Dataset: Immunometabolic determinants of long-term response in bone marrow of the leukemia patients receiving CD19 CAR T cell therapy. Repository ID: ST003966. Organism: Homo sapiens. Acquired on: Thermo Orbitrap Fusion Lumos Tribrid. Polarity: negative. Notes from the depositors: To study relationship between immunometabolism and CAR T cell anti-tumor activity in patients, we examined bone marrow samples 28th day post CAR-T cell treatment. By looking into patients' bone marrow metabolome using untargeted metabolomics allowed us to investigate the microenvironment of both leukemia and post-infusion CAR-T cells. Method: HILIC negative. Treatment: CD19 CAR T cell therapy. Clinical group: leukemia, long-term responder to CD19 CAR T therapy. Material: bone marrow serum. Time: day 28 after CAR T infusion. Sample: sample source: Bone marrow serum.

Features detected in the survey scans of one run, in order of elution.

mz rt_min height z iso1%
184.0979 6.94 3.0e5 - -
283.0798 6.94 1.6e5 1 17
138.0131 6.94 1.3e5 - -
235.1215 6.94 7.3e4 - -
221.0307 6.95 4.8e5 - -
159.9653 6.95 9.0e4 - -
426.8776 6.95 8.5e4 - -
87.0200 6.96 9.3e5 1 2
132.9464 6.96 2.2e5 - -
87.0200 6.97 8.9e5 1 3
160.0615 6.98 1.5e5 - -
441.9751 6.98 8.3e4 - -
246.0208 6.99 8.5e5 1 7
328.1073 6.99 1.8e5 1 15
248.9953 6.99 1.5e5 - -
335.0509 6.99 1.4e5 - -
276.0313 6.99 7.4e4 - -
230.0468 6.99 4.5e5 1 6
221.9764 6.99 1.5e5 - -
201.0129 6.99 1.0e5 - -
319.0769 6.99 7.7e4 - -
322.0090 6.99 7.0e4 - -
233.0214 7.00 1.2e5 - -
206.0024 7.00 8.0e4 - -
112.9891 7.01 1.6e5 - -
144.0666 7.02 2.9e5 1 7
196.9943 7.02 2.9e5 - -
116.9285 7.03 9.6e5 - -
174.9540 7.03 8.8e4 - -
256.9610 7.04 8.7e4 - -
172.9579 7.05 6.2e5 - -
155.0826 7.05 2.8e5 1 8
236.9528 7.05 2.2e5 - -
232.9247 7.05 1.9e5 - -
154.9474 7.05 1.6e5 - -
234.9758 7.05 1.4e5 - -
143.9914 7.05 1.1e5 - -
250.9816 7.05 1.1e5 - -
123.9020 7.05 7.2e4 - -
98.9719 7.06 2.2e5 - -
194.9059 7.07 3.0e5 - -
146.9659 7.07 2.8e5 - -
208.9346 7.07 2.1e5 - -
210.9313 7.07 1.1e5 - -
245.0433 7.07 8.8e4 - -
199.0585 7.08 2.6e5 1 6
129.0305 7.08 1.1e5 - -
86.0247 7.08 7.1e4 - -
114.9340 7.08 6.8e4 - -
173.9575 7.08 6.6e4 - -
117.9286 7.09 1.7e5 - -
160.0615 7.09 1.6e5 - -
159.9392 7.09 1.1e5 - -
99.9257 7.09 9.0e4 - -
174.9340 7.09 8.4e4 - -
119.9469 7.09 8.4e4 - -
134.8946 7.09 7.1e4 - -
96.9762 7.10 1.8e5 - -
218.1032 7.12 3.8e5 1 8
217.0482 7.12 2.8e5 - -
112.9879 7.12 1.8e5 - -
92.9280 7.12 9.7e4 - -
219.0454 7.12 9.6e4 - -
171.9469 7.13 7.0e4 - -
113.0243 7.15 1.1e6 - -
74.0247 7.15 3.4e5 - -
198.0384 7.15 2.0e5 - -
173.9939 7.15 7.2e4 - -
158.9391 7.16 1.0e6 - -
296.0987 7.16 5.0e5 1 10
72.0201 7.17 8.6e4 - -
337.0544 7.17 8.5e4 - -
116.0099 7.18 7.2e5 1 4
115.0036 7.18 5.6e5 - -
254.9610 7.18 1.6e5 - -
201.9889 7.18 1.2e5 - -
124.1218 7.20 1.2e6 - -
116.0716 7.20 7.8e5 - -
226.0333 7.20 1.4e5 - -
144.0302 7.21 1.2e6 1 5
82.0298 7.21 2.7e5 - -
114.0196 7.21 1.3e5 - -
341.9662 7.21 9.3e4 - -
219.0341 7.21 8.4e4 - -
285.9998 7.22 1.8e5 - -
270.0912 7.22 1.8e5 1 17
324.0937 7.22 1.2e5 - -
257.9837 7.22 1.1e5 - -
152.9958 7.22 9.0e4 - -
145.0506 7.22 7.4e4 - -
326.1457 7.23 5.9e5 1 15
217.0030 7.23 5.8e5 1 7
255.0722 7.23 2.5e5 1 11
228.0853 7.23 2.3e5 - -
348.0156 7.23 1.6e5 1 20
320.9971 7.23 1.4e5 - -
325.1844 7.23 1.2e5 1 21
115.0259 7.23 9.8e4 - -
191.0198 7.23 9.1e4 - -
133.0506 7.23 7.9e4 - -
253.0565 7.23 7.4e4 - -
167.9520 7.23 6.6e4 - -
293.0491 7.23 1.1e6 1 8
88.0040 7.23 3.3e5 - -
142.0202 7.23 2.8e5 - -
294.1127 7.23 2.8e5 2 41
268.0674 7.23 1.9e5 - -
236.1055 7.23 1.6e5 - -
367.1054 7.23 1.5e5 - -
170.0071 7.23 1.5e5 - -
147.0662 7.23 1.4e5 - -
183.0159 7.23 1.1e5 - -
282.1111 7.23 9.9e4 - -
403.0005 7.23 9.5e4 - -
117.0193 7.23 9.1e4 - -
222.0988 7.23 8.6e4 - -
401.0759 7.23 7.3e4 - -
339.1999 7.23 7.2e4 - -
227.9731 7.23 7.2e4 - -
299.0061 7.23 7.1e4 - -
75.0087 7.24 7.5e5 1 3
293.1759 7.24 5.5e5 1 18
72.9930 7.24 2.5e5 - -
311.1688 7.24 1.7e5 1 19
142.0509 7.24 1.5e5 - -
99.0087 7.24 1.4e5 - -
300.0573 7.24 9.5e4 - -
211.0586 7.24 8.9e4 - -
432.9539 7.24 7.8e4 - -
309.1710 7.24 7.5e4 - -
345.0524 7.24 6.9e4 - -
159.0663 7.24 6.8e4 - -
128.0352 7.24 6.5e4 - -
365.1921 7.24 6.5e4 - -
103.0036 7.25 6.9e5 - -
359.1197 7.25 5.7e5 1 12
103.0400 7.25 5.5e5 - -
353.1025 7.25 2.6e5 1 17
155.0018 7.25 2.3e5 - -
245.9837 7.25 1.9e5 - -
94.9806 7.25 1.7e5 - -
283.0670 7.25 1.2e5 - -
455.1564 7.25 1.1e5 - -
129.0193 7.25 1.1e5 - -
99.0451 7.25 9.0e4 - -
87.0088 7.26 1.2e6 1 5
123.1157 7.26 1.1e6 - -
85.0295 7.26 1.0e6 1 5
119.0170 7.26 6.6e5 - -
149.0455 7.26 6.0e5 - -
95.0138 7.26 4.7e5 1 5
181.0716 7.26 4.6e5 1 6
125.0243 7.26 3.8e5 - -
179.0384 7.26 3.4e5 - -
179.0631 7.26 2.8e5 - -
314.0917 7.26 2.6e5 - -
83.0138 7.26 2.2e5 - -
181.0604 7.26 2.1e5 - -
102.0277 7.26 2.0e5 - -
303.1791 7.26 1.7e5 - -
107.0350 7.26 1.2e5 - -
293.0812 7.26 1.2e5 - -
383.0652 7.26 9.1e4 - -
345.0156 7.26 7.9e4 - -
244.1462 7.26 6.7e4 - -
220.1096 7.26 6.6e4 - -
171.0663 7.27 7.6e4 - -
271.2330 7.28 1.2e6 - -
180.0666 7.28 9.7e5 - -
263.1828 7.28 4.2e5 - -
534.1376 7.29 1.2e6 1 13
262.0696 7.29 6.6e5 - -
616.1412 7.29 5.8e5 - -
362.0810 7.29 3.9e5 - -
444.0839 7.29 3.3e5 - -
280.0777 7.29 3.0e5 - -
205.1187 7.29 2.9e5 - -
202.0485 7.29 2.9e5 - -
99.0063 7.29 1.7e5 - -
366.0547 7.29 1.6e5 - -
261.0591 7.30 6.5e5 - -
156.0527 7.30 5.8e5 - -
153.0170 7.30 3.7e5 - -
216.0311 7.30 3.3e5 - -
698.1441 7.30 2.2e5 - -
284.0516 7.30 2.2e5 - -
134.0281 7.30 1.5e5 - -
448.0581 7.30 1.5e5 - -
344.0728 7.30 1.3e5 - -
320.0592 7.30 1.2e5 - -
141.0069 7.31 9.4e5 - -
178.2960 7.31 8.6e5 - -
96.0203 7.31 4.6e5 - -
238.0559 7.31 2.4e5 - -
118.9696 7.31 2.4e5 - -
524.0716 7.31 2.4e5 - -
141.0380 7.31 1.7e5 - -
141.0046 7.32 9.1e5 - -
114.0560 7.32 8.6e5 - -
196.0591 7.32 6.9e5 - -
